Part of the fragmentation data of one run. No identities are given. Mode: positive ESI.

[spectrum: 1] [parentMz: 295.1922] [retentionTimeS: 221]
|mz|Abund|
|---|---|
|79.053|408|
|97.063|420|
|99.082|711|
|125.062|2715|
|125.098|629|
|127.113|1760|
|135.117|711|
|155.105|559|
|163.117|559|
|165.057|466|
|165.122|431|
|181.119|641|
|183.134|641|
|191.105|548|
|199.070|536|
|201.174|466|
|209.116|10000|
|210.121|1189|
|217.025|420|
|231.177|443|
|232.093|431|
|235.113|478|
|265.106|513|
|277.179|956|
|277.216|1353|
|279.138|1620|
|293.171|1597|
|295.192|5640|

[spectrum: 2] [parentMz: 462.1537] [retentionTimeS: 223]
|mz|Abund|
|---|---|
|137.057|1406|
|139.048|1077|
|149.034|901|
|165.070|1033|
|177.050|1296|
|178.052|923|
|201.133|1055|
|233.079|4460|
|234.083|2043|
|251.054|945|
|251.126|1296|
|251.165|3713|
|253.086|1011|
|259.100|1033|
|269.191|1099|
|284.115|1450|
|288.075|1077|
|303.137|1055|
|338.102|1582|
|339.111|1780|
|357.143|967|
|387.176|901|
|447.225|1011|
|459.154|967|
|460.155|1846|
|460.241|1165|
|460.289|1165|
|462.151|10000|

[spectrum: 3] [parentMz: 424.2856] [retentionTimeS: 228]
|mz|Abund|
|---|---|
|75.043|97|
|99.046|118|
|159.118|138|
|160.111|118|
|161.134|123|
|183.002|107|
|308.203|279|
|334.247|110|
|344.269|100|
|350.247|100|
|353.250|128|
|356.254|107|
|359.260|125|
|362.286|113|
|369.245|251|
|371.261|166|
|378.286|110|
|387.255|320|
|388.256|240|
|389.281|138|
|390.276|125|
|405.270|230|
|406.276|1179|
|407.220|130|
|407.280|287|
|421.250|141|
|422.249|246|
|424.285|10000|

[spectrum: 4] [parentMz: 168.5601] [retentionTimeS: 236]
|mz|Abund|
|---|---|
|95.048|641|
|104.978|513|
|105.033|10000|
|106.034|2289|
|109.098|421|
|130.977|677|
|130.999|494|
|133.085|439|
|141.995|476|
|147.029|604|
|148.988|421|
|151.007|403|
|151.026|1080|
|157.053|3169|
|166.058|2783|

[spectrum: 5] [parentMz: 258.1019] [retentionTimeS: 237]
|mz|Abund|
|---|---|
|105.034|1804|
|106.035|217|
|117.090|234|
|130.999|285|
|145.068|252|
|154.075|389|
|160.991|652|
|161.995|234|
|163.076|1442|
|164.078|1415|
|173.049|214|
|177.069|371|
|179.001|1832|
|180.003|267|
|191.059|537|
|197.012|3660|
|197.084|2034|
|198.012|212|
|206.087|1245|
|209.068|862|
|215.023|4849|
|216.026|422|
|218.069|201|
|233.037|416|
|240.132|427|
|249.103|239|
|258.101|10000|

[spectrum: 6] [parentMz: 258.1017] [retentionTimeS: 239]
|mz|Abund|
|---|---|
|105.034|1586|
|117.089|832|
|118.091|352|
|154.075|344|
|160.990|488|
|163.075|2566|
|164.079|2321|
|165.077|410|
|166.058|324|
|173.049|297|
|179.003|2418|
|189.042|227|
|191.061|570|
|197.013|2695|
|197.083|2367|
|198.015|453|
|206.090|1957|
|207.050|262|
|209.070|1074|
|210.066|332|
|215.023|5562|
|216.023|609|
|233.032|297|
|240.130|734|
|258.102|10000|

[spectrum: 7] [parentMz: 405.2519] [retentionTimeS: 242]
|mz|Abund|
|---|---|
|97.102|1479|
|99.081|434|
|105.069|403|
|125.096|3037|
|145.099|410|
|153.091|1069|
|171.103|527|
|189.113|1271|
|190.117|620|
|209.137|480|
|217.146|3208|
|227.128|3726|
|228.126|410|
|245.139|4114|
|246.140|457|
|323.235|635|
|333.224|527|
|341.248|728|
|351.232|1232|
|353.242|472|
|369.228|3704|
|370.224|612|
|370.249|728|
|371.249|511|
|387.240|10000|
|388.243|2510|

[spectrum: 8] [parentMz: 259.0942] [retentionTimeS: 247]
|mz|Abund|
|---|---|
|164.082|59|
|259.095|10000|

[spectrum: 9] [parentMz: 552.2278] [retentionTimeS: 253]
|mz|Abund|
|---|---|
|114.072|623|
|123.075|649|
|147.117|663|
|165.090|717|
|187.149|934|
|189.163|717|
|217.202|595|
|260.172|636|
|298.147|595|
|317.149|717|
|388.283|771|
|395.220|1096|
|413.237|5317|
|415.243|717|
|431.244|1786|
|449.263|1597|
|450.266|825|
|484.271|649|
|493.200|1272|
|511.206|1841|
|512.210|988|
|529.211|10000|
|530.216|2800|
|532.221|649|
|533.265|609|
|547.226|2017|
|549.379|2057|
|550.344|1732|

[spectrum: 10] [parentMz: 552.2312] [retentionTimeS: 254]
|mz|Abund|
|---|---|
|184.078|1447|
|189.112|643|
|191.176|659|
|229.172|692|
|315.157|740|
|339.102|804|
|358.279|771|
|395.229|3843|
|396.234|659|
|397.284|771|
|413.238|6831|
|414.241|2507|
|431.251|5835|
|432.260|1061|
|437.334|1110|
|449.251|1141|
|493.196|1479|
|511.203|3022|
|514.258|997|
|529.218|10000|
|530.219|3376|
|531.220|1287|
|534.344|756|
|547.226|1946|
|549.335|981|
|549.386|1592|
|550.218|707|
|550.343|1125|

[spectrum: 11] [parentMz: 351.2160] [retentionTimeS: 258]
|mz|Abund|
|---|---|
|108.049|494|
|121.037|439|
|124.073|425|
|133.099|576|
|145.031|411|
|151.096|727|
|165.090|370|
|167.067|480|
|167.104|370|
|170.065|384|
|177.084|357|
|208.141|439|
|233.081|659|
|245.071|411|
|260.016|411|
|262.106|357|
|283.038|494|
|291.138|508|
|295.058|411|
|295.117|425|
|299.202|357|
|303.196|357|
|317.212|549|
|333.197|850|
|335.210|535|
|349.198|1440|
|349.246|549|
|351.214|10000|

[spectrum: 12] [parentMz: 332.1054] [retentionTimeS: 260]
|mz|Abund|
|---|---|
|111.077|450|
|140.014|2617|
|149.060|10000|
|150.062|1356|
|177.029|2517|
|195.039|728|
|332.107|9292|

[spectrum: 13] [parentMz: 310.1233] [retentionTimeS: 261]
|mz|Abund|
|---|---|
|100.021|4575|
|105.033|717|
|116.016|2874|
|117.018|690|
|118.032|2769|
|155.106|552|
|166.956|10000|
|168.951|408|
|184.968|1472|
|197.998|901|
|223.018|2229|
|241.028|467|
|254.058|842|
|275.197|769|
|279.081|1315|
|280.087|657|
|290.207|414|
|291.199|638|
|308.220|401|
|310.121|2979|

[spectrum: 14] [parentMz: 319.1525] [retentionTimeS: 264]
|mz|Abund|
|---|---|
|79.054|472|
|91.051|489|
|93.069|371|
|105.037|523|
|109.073|405|
|117.060|405|
|127.081|489|
|149.131|506|
|150.060|1063|
|150.090|439|
|151.061|742|
|153.054|388|
|164.066|371|
|164.108|540|
|176.145|388|
|178.090|371|
|187.147|388|
|215.019|843|
|223.066|641|
|223.172|489|
|233.201|388|
|243.001|405|
|255.051|759|
|272.142|911|
|275.176|388|
|278.126|388|
|317.274|405|
|319.154|10000|

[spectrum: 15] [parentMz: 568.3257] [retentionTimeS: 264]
|mz|Abund|
|---|---|
|154.052|94|
|162.056|81|
|168.068|181|
|171.119|94|
|204.070|126|
|205.075|201|
|212.070|99|
|218.082|202|
|232.097|86|
|233.104|142|
|245.098|102|
|250.109|84|
|258.112|118|
|261.115|88|
|262.113|86|
|264.125|100|
|278.139|115|
|337.107|269|
|453.051|84|
|472.286|86|
|523.311|91|
|524.301|116|
|525.307|97|
|550.316|202|
|551.311|158|
|565.367|458|
|566.360|189|
|568.328|10000|

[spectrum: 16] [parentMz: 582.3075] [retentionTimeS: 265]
|mz|Abund|
|---|---|
|135.080|1292|
|159.080|840|
|201.133|1004|
|202.127|963|
|219.144|1147|
|254.148|861|
|261.113|901|
|261.149|1332|
|264.081|738|
|281.124|1414|
|287.754|840|
|322.123|820|
|337.111|1066|
|343.161|1168|
|387.207|1516|
|399.290|738|
|437.210|861|
|463.198|3054|
|463.286|963|
|523.214|2869|
|523.312|779|
|533.229|820|
|548.306|840|
|561.184|861|
|564.264|758|
|579.356|5474|
|580.360|2336|
|582.309|10000|

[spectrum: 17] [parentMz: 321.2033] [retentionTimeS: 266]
|mz|Abund|
|---|---|
|105.032|804|
|122.070|804|
|153.090|997|
|157.104|804|
|173.131|964|
|179.140|964|
|180.056|933|
|183.111|804|
|189.828|1029|
|193.127|1222|
|193.860|1093|
|208.071|1383|
|209.201|1029|
|214.993|836|
|226.027|1093|
|231.031|997|
|232.123|1093|
|233.037|1061|
|255.084|1190|
|259.151|1287|
|278.252|836|
|283.102|1093|
|302.221|900|
|311.693|1125|
|319.150|2991|
|319.187|2732|
|319.235|1543|
|321.205|10000|

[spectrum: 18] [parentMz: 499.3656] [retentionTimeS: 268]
|mz|Abund|
|---|---|
|112.087|9492|
|125.098|1543|
|155.108|1375|
|171.045|803|
|186.035|888|
|201.127|1606|
|205.114|867|
|211.149|1057|
|217.180|888|
|251.175|761|
|261.110|8945|
|262.115|1268|
|265.139|930|
|277.228|782|
|330.153|994|
|353.161|867|
|381.183|952|
|388.282|952|
|425.128|825|
|461.295|1036|
|480.317|803|
|496.277|1205|
|497.165|1248|
|497.200|1141|
|497.228|994|
|497.327|1586|
|497.362|909|
|499.365|10000|

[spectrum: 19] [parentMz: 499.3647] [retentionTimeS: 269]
|mz|Abund|
|---|---|
|105.045|425|
|111.082|438|
|112.086|5269|
|134.103|709|
|151.118|632|
|165.058|464|
|171.064|503|
|183.097|503|
|185.117|503|
|204.107|606|
|213.162|619|
|261.074|760|
|261.109|4382|
|262.125|876|
|272.170|438|
|363.230|451|
|381.190|567|
|381.326|606|
|391.295|438|
|404.127|490|
|429.244|438|
|429.279|464|
|461.278|438|
|463.289|889|
|479.284|799|
|483.323|477|
|497.290|902|
|499.366|10000|

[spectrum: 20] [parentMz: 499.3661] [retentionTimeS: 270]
|mz|Abund|
|---|---|
|81.069|507|
|88.066|507|
|112.088|5308|
|113.091|602|
|125.100|602|
|137.094|887|
|158.100|666|
|197.013|634|
|197.111|555|
|199.067|634|
|261.070|760|
|261.108|6958|
|262.107|1918|
|270.158|682|
|351.163|887|
|384.250|776|
|388.280|666|
|408.079|523|
|409.169|539|
|430.239|570|
|432.306|1378|
|473.336|523|
|480.301|713|
|496.352|1141|
|497.247|539|
|497.275|792|
|497.312|1125|
|499.365|10000|

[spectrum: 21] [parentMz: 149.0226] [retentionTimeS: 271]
|mz|Abund|
|---|---|
|105.034|3740|
|107.085|156|
|121.029|826|
|131.002|156|
|149.023|10000|

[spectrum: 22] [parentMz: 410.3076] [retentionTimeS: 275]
|mz|Abund|
|---|---|
|81.030|155|
|105.066|160|
|119.088|181|
|149.062|171|
|149.079|160|
|155.088|213|
|156.073|149|
|157.090|155|
|170.087|192|
|181.040|160|
|183.136|181|
|203.042|155|
|209.099|309|
|232.127|192|
|233.140|144|
|253.157|144|
|254.138|155|
|268.208|149|
|294.225|256|
|296.238|144|
|308.111|160|
|311.170|181|
|322.124|155|
|327.102|202|
|337.101|171|
|386.698|181|
|408.359|160|
|410.306|10000|

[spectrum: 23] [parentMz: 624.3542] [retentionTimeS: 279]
|mz|Abund|
|---|---|
|81.037|463|
|121.031|440|
|121.098|463|
|126.096|393|
|149.060|417|
|169.095|405|
|182.076|393|
|223.148|405|
|261.113|625|
|289.150|486|
|292.117|463|
|301.161|671|
|307.192|451|
|337.099|1030|
|337.227|521|
|349.171|405|
|387.253|440|
|405.269|405|
|453.317|405|
|473.284|417|
|485.163|463|
|589.299|579|
|592.309|440|
|621.319|637|
|621.399|555|
|622.026|2871|
|622.383|567|
|624.354|10000|

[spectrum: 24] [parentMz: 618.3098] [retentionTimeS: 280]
|mz|Abund|
|---|---|
|137.095|276|
|159.115|260|
|180.065|296|
|227.126|255|
|227.956|230|
|229.081|225|
|233.076|245|
|243.941|240|
|255.201|245|
|300.045|260|
|321.199|342|
|335.230|209|
|337.104|388|
|354.231|215|
|365.138|260|
|373.224|240|
|377.236|215|
|401.220|291|
|472.270|271|
|513.295|209|
|581.311|332|
|582.278|235|
|583.342|240|
|598.300|271|
|600.300|3447|
|601.299|731|
|602.305|414|
|618.309|10000|

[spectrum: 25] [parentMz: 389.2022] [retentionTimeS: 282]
|mz|Abund|
|---|---|
|154.003|2074|
|163.001|917|
|182.029|2312|
|190.985|917|
|191.037|1046|
|197.135|954|
|201.163|1009|
|210.061|2715|
|219.050|1560|
|227.178|1083|
|229.167|881|
|237.062|1027|
|238.097|10000|
|265.060|1578|
|266.127|9854|
|267.128|2294|
|268.128|954|
|321.128|899|
|327.269|954|
|349.122|1138|
|353.254|1597|
|355.263|4385|
|369.248|1871|
|370.251|1119|
|371.252|1798|
|373.273|3689|
|387.202|1449|
|387.247|972|

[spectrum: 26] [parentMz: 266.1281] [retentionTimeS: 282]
|mz|Abund|
|---|---|
|82.988|1779|
|89.022|1443|
|105.004|1376|
|118.015|1544|
|137.100|1913|
|140.004|4497|
|149.054|1276|
|154.004|1946|
|163.007|8589|
|165.012|1711|
|168.031|1577|
|172.978|2013|
|174.016|1376|
|182.033|10000|
|182.075|1744|
|190.985|2114|
|191.040|6240|
|201.042|1779|
|207.059|1846|
|208.997|1276|
|210.065|8823|
|219.054|6445|
|237.065|3591|
|238.098|5806|
|239.079|1276|
|247.048|2181|
|247.150|2786|
|248.166|1577|

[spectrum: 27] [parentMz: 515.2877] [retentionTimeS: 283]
|mz|Abund|
|---|---|
|269.096|497|
|269.136|10000|
|270.139|1760|
|401.348|406|
|429.228|819|
|447.249|451|
|465.250|3005|
|493.248|2283|
|512.373|645|
|515.292|838|

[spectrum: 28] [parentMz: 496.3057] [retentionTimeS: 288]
|mz|Abund|
|---|---|
|91.054|244|
|119.086|451|
|137.099|228|
|139.077|212|
|149.098|244|
|149.139|201|
|165.087|403|
|166.044|233|
|185.124|212|
|201.057|196|
|201.160|297|
|205.130|233|
|206.086|255|
|255.165|207|
|261.108|599|
|264.129|382|
|369.199|207|
|457.264|244|
|460.277|223|
|463.289|355|
|463.371|408|
|475.318|201|
|478.336|201|
|482.303|217|
|494.357|525|
|494.416|292|
|494.779|217|
|496.305|10000|

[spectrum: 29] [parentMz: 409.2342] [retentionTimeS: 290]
|mz|Abund|
|---|---|
|81.071|378|
|105.033|435|
|135.121|406|
|137.094|522|
|142.097|378|
|145.101|464|
|149.060|363|
|157.129|435|
|161.131|378|
|163.144|551|
|171.079|435|
|173.023|479|
|194.077|392|
|201.176|566|
|203.184|551|
|251.201|435|
|264.160|435|
|273.188|421|
|310.268|493|
|357.280|1219|
|389.278|653|
|391.156|421|
|391.257|363|
|391.334|696|
|402.769|566|
|407.235|479|
|407.289|726|
|409.239|10000|

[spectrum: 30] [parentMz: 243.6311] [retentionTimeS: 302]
|mz|Abund|
|---|---|
|83.087|732|
|105.038|585|
|121.098|659|
|131.092|951|
|142.078|707|
|142.962|659|
|157.099|854|
|163.031|854|
|188.082|561|
|191.864|756|
|197.011|781|
|198.093|903|
|199.146|707|
|202.091|805|
|203.092|854|
|204.113|829|
|210.129|610|
|211.042|707|
|213.101|1757|
|213.134|756|
|222.098|927|
|223.117|3318|
|232.123|10000|
|233.070|756|
|233.123|1781|
|235.068|610|
|240.113|829|
|241.128|2976|

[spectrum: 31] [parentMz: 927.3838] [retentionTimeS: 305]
|mz|Abund|
|---|---|
|131.083|368|
|155.071|846|
|181.097|357|
|193.102|656|
|205.105|409|
|247.150|437|
|247.940|380|
|305.190|714|
|365.211|863|
|366.225|575|
|371.258|524|
|447.218|357|
|485.255|311|
|507.234|339|
|567.259|524|
|627.274|363|
|687.297|541|
|747.327|771|
|790.988|662|
|807.351|823|
|846.389|380|
|867.369|3308|
|868.370|1393|
|869.375|650|
|923.017|3342|
|923.427|564|
|924.005|834|
|927.386|10000|

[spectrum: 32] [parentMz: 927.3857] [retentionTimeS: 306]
|mz|Abund|
|---|---|
|109.029|146|
|128.063|182|
|155.072|446|
|193.101|173|
|195.115|223|
|205.105|201|
|207.119|190|
|247.148|151|
|305.190|256|
|365.215|306|
|425.239|234|
|445.233|160|
|507.289|157|
|567.260|297|
|687.290|253|
|747.326|471|
|790.998|151|
|807.344|603|
|808.336|325|
|846.364|179|
|867.364|1176|
|868.369|826|
|923.016|2239|
|923.430|341|
|924.014|641|
|924.439|220|
|925.010|350|
|927.385|10000|

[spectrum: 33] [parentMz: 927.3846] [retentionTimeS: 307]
|mz|Abund|
|---|---|
|115.055|252|
|155.074|315|
|167.086|346|
|173.083|260|
|221.130|264|
|247.934|311|
|306.189|256|
|365.205|405|
|366.219|385|
|425.231|334|
|447.209|267|
|567.270|256|
|627.277|515|
|628.303|323|
|678.985|287|
|687.284|421|
|747.325|562|
|749.319|244|
|807.335|869|
|808.357|358|
|867.360|1849|
|868.377|700|
|869.388|295|
|923.027|3179|
|923.424|409|
|924.010|1368|
|924.449|327|
|927.383|10000|

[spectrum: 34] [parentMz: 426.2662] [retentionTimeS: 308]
|mz|Abund|
|---|---|
|99.048|974|
|99.080|846|
|116.106|897|
|123.045|743|
|171.119|769|
|189.157|974|
|193.194|769|
|197.136|718|
|210.111|795|
|216.059|1589|
|235.104|872|
|241.200|820|
|254.248|2128|
|257.105|1230|
|258.103|872|
|269.201|897|
|285.241|10000|
|286.248|2922|
|309.190|1256|
|315.243|1154|
|329.240|769|
|367.117|948|
|394.028|820|
|401.903|769|
|403.704|1051|
|411.293|897|
|414.219|743|
|426.261|4204|

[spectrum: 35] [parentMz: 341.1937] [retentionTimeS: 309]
|mz|Abund|
|---|---|
|105.034|689|
|140.110|196|
|163.075|4722|
|164.081|424|
|269.132|415|
|283.062|397|
|285.131|219|
|339.086|296|
|339.108|424|
|339.179|402|
|339.200|347|
|339.257|315|
|341.195|10000|

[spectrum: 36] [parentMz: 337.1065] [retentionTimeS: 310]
|mz|Abund|
|---|---|
|85.066|71|
|115.107|76|
|135.090|73|
|146.024|95|
|149.077|73|
|172.088|83|
|173.081|85|
|179.141|140|
|189.019|78|
|191.090|69|
|201.145|156|
|235.133|73|
|246.138|102|
|247.157|128|
|251.094|73|
|255.099|135|
|261.134|85|
|269.138|85|
|283.061|175|
|294.241|116|
|301.103|118|
|301.201|206|
|302.144|102|
|307.093|92|
|335.099|90|
|335.220|1705|
|335.275|137|
|337.104|10000|

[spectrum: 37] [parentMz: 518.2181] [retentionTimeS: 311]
|mz|Abund|
|---|---|
|135.041|245|
|137.060|1266|
|196.083|328|
|225.094|346|
|251.061|416|
|253.086|263|
|259.097|578|
|279.056|254|
|283.092|451|
|288.066|495|
|294.074|412|
|309.139|250|
|344.128|324|
|350.143|600|
|368.151|1606|
|369.152|363|
|376.147|385|
|394.154|333|
|474.228|552|
|475.230|521|
|487.383|245|
|500.199|350|
|515.233|236|
|515.277|245|
|515.327|315|
|515.363|377|
|516.355|337|
|518.218|10000|

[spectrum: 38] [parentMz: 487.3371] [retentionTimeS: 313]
|mz|Abund|
|---|---|
|75.045|580|
|91.059|580|
|107.087|936|
|119.087|1517|
|144.094|656|
|149.059|618|
|155.152|768|
|156.077|637|
|163.073|917|
|173.137|656|
|181.061|618|
|236.138|674|
|237.152|749|
|247.013|580|
|261.154|712|
|270.912|1255|
|271.120|1143|
|300.128|637|
|307.160|656|
|327.228|637|
|331.219|580|
|355.140|618|
|421.091|580|
|445.288|580|
|453.657|599|
|460.757|843|
|484.334|1143|
|487.333|10000|

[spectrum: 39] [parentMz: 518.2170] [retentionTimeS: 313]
|mz|Abund|
|---|---|
|137.059|870|
|161.059|263|
|165.129|200|
|175.146|249|
|202.168|174|
|217.195|194|
|253.088|220|
|259.099|673|
|288.062|207|
|294.078|397|
|350.137|335|
|364.159|249|
|366.175|364|
|368.146|463|
|376.157|378|
|394.167|581|
|455.691|309|
|474.231|562|
|480.310|177|
|499.339|220|
|500.208|292|
|502.200|174|
|515.308|351|
|515.337|410|
|515.372|312|
|516.318|295|
|516.357|236|
|518.217|10000|

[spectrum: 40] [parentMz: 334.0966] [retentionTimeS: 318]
|mz|Abund|
|---|---|
|105.034|1313|
|149.060|10000|
|150.063|1400|
|215.022|417|
|334.097|2299|

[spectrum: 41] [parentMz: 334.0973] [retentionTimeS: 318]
|mz|Abund|
|---|---|
|105.034|1438|
|149.060|10000|
|150.063|1328|
|215.023|429|
|334.097|2915|

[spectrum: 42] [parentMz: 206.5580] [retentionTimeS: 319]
|mz|Abund|
|---|---|
|78.044|789|
|95.049|410|
|105.033|10000|
|106.036|836|
|148.089|678|
|150.986|426|
|160.993|1057|
|179.002|2272|
|185.783|489|
|195.045|804|
|196.001|568|
|196.125|442|
|197.015|4307|
|200.048|489|
|200.982|410|
|204.034|899|
|204.056|2744|
|204.134|631|

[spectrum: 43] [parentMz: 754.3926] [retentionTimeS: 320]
|mz|Abund|
|---|---|
|149.062|707|
|268.265|586|
|299.259|6689|
|300.261|1365|
|337.106|2896|
|338.114|547|
|422.268|1244|
|423.266|421|
|440.278|10000|
|441.207|5391|
|441.280|1288|
|442.220|813|

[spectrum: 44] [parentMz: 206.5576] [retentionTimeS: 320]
|mz|Abund|
|---|---|
|105.034|10000|
|106.039|756|
|107.048|407|
|160.993|668|
|164.965|625|
|165.110|1279|
|167.107|480|
|178.981|625|
|179.003|1599|
|191.159|436|
|195.008|538|
|195.057|1425|
|197.012|1584|
|204.056|1614|

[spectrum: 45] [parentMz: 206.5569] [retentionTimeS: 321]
|mz|Abund|
|---|---|
|95.047|535|
|105.034|10000|
|106.042|646|
|116.999|713|
|123.124|646|
|124.087|579|
|136.970|623|
|150.983|1648|
|160.992|1871|
|162.989|446|
|165.113|1737|
|166.068|512|
|166.095|690|
|168.997|446|
|172.997|980|
|174.970|401|
|177.040|490|
|178.104|1069|
|179.004|2450|
|189.059|690|
|195.047|1136|
|197.014|5303|
|198.015|468|
|204.058|1693|

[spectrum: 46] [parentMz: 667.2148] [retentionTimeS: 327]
|mz|Abund|
|---|---|
|233.078|698|
|337.105|10000|
|338.108|1913|
|339.252|1193|
|353.099|1063|
|373.227|492|

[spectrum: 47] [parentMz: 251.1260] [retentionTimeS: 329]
|mz|Abund|
|---|---|
|81.069|557|
|85.031|530|
|127.072|530|
|137.127|716|
|143.141|928|
|147.118|769|
|161.995|796|
|181.099|583|
|185.926|690|
|195.083|583|
|195.113|451|
|207.113|849|
|209.089|610|
|211.128|530|
|212.059|875|
|242.138|557|
|251.123|10000|

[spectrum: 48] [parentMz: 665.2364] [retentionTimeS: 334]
|mz|Abund|
|---|---|
|337.105|4026|
|338.107|1034|
|351.120|10000|
|352.123|2050|

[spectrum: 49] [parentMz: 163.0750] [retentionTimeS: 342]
|mz|Abund|
|---|---|
|105.033|5312|
|163.074|10000|

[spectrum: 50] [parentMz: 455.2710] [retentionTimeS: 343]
|mz|Abund|
|---|---|
|83.078|657|
|95.084|781|
|97.101|923|
|98.987|941|
|99.084|675|
|106.034|657|
|155.010|10000|
|155.988|640|
|159.095|640|
|173.022|2805|
|179.164|781|
|180.986|746|
|205.213|710|
|216.069|675|
|225.163|781|
|229.047|3589|
|271.093|728|
|275.092|675|
|282.276|728|
|296.182|710|
|311.119|710|
|313.237|1635|
|313.272|5024|
|314.282|888|
|334.091|622|
|436.284|870|
|437.349|710|
|453.295|1687|

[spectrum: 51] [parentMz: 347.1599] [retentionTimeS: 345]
|mz|Abund|
|---|---|
|81.071|873|
|89.051|760|
|97.064|1183|
|113.048|789|
|113.135|760|
|136.049|986|
|141.132|648|
|145.065|873|
|149.062|1155|
|150.115|845|
|168.134|648|
|193.118|901|
|201.129|1521|
|215.071|648|
|235.032|1295|
|238.089|732|
|245.159|676|
|249.218|732|
|254.143|901|
|289.700|648|
|291.086|817|
|293.042|901|
|305.134|845|
|311.207|901|
|323.112|817|
|339.268|789|
|345.181|2057|
|347.162|10000|

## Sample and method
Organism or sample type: Homo sapiens
Mass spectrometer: maXis
Sample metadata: material: feces
Study: Danone fermentation study
Accession: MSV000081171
